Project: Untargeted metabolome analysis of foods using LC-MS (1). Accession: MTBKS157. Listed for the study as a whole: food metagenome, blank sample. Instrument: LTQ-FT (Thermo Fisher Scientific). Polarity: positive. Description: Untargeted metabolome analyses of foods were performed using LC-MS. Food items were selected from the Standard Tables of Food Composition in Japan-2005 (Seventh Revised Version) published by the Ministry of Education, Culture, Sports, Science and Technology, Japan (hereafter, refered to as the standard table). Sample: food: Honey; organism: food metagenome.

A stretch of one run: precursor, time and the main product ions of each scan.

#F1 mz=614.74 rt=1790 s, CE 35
S (>40%): 596.3860 | M (10-40%): 434.1635	435.0707	453.0768	489.2984	578.4065	587.8397	597.2798 | W (<10%): 362.2974	452.2782	487.3902	495.0620	499.3901	500.3635	502.3748	525.2775	551.2338	560.4430	573.1894	605.2097

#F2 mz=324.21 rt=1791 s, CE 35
S (>40%): 268.2225 | M (10-40%): 306.1432 | W (<10%): 203.1518

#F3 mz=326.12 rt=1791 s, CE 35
S (>40%): 269.1912	289.8619	308.2339 | M (10-40%): 211.0274	213.2582	260.1936	268.2856	270.1398	272.2194	288.0967	289.2148	298.1850	308.8442	316.7223 | W (<10%): 145.0205	182.9935	203.1916	224.2182	233.0035	248.0316	250.2491	290.8114

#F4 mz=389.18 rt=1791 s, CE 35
S (>40%): 299.0806	371.2962 | M (10-40%): 329.2721	341.2916	380.0358 | W (<10%): 227.1565	269.2801	300.2155	330.2885	372.4231

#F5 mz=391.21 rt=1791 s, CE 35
S (>40%): 355.2591	373.1972 | M (10-40%): 148.9801 | W (<10%): 166.9594	260.7089	278.9614	307.2956

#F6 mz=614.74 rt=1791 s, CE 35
S (>40%): 596.3245 | M (10-40%): 272.8908	284.9725	362.2556	375.0774	381.3094	386.3267	416.9335	433.6516	434.3718	443.7183	453.0213	463.2258	482.5624	533.6623	535.1780	554.4033	557.2017	558.2442	578.8401	597.3182 | W (<10%): 545.4647

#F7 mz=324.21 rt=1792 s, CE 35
S (>40%): 268.1694 | M (10-40%): 306.1760 | W (<10%): 212.1038

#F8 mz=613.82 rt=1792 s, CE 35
S (>40%): 595.2565	596.0803	604.5806 | M (10-40%): 324.1208	415.1660	433.2159	448.4999	530.1987	539.3802	554.1225	571.2590	577.3773	578.4125	596.7586 | W (<10%): 385.3290	398.0192	419.4333	490.4615	523.3934	548.6450	559.1545	576.2664

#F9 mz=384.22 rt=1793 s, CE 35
S (>40%): 349.0855	366.1379 | M (10-40%): 221.9162	324.8541	331.1940	348.4107	367.0370	374.9743 | W (<10%): 203.1732	205.1117	240.1096	240.9181	252.2032	288.7206	291.8744	315.3583	330.3445	337.9273	370.8889

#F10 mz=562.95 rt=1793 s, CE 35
S (>40%): 526.5655	544.2141 | M (10-40%): 360.1384	399.2565	438.4603	519.5070	527.3912	531.4701	534.5692	536.6478	541.0056	545.1255	546.1193	553.9836 | W (<10%): 336.3388	382.1890	429.1809	455.2433	471.9773	486.9937	518.0438	525.5171

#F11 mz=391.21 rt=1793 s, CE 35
S (>40%): 355.1875	373.1534 | M (10-40%): 148.9966 | W (<10%): 166.9217	278.9715	301.1634

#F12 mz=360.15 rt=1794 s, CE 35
S (>40%): 314.1404	325.1005	342.0550 | M (10-40%): 182.1156	343.0695 | W (<10%): 164.9818	288.8671	296.1733	332.2639	351.3348
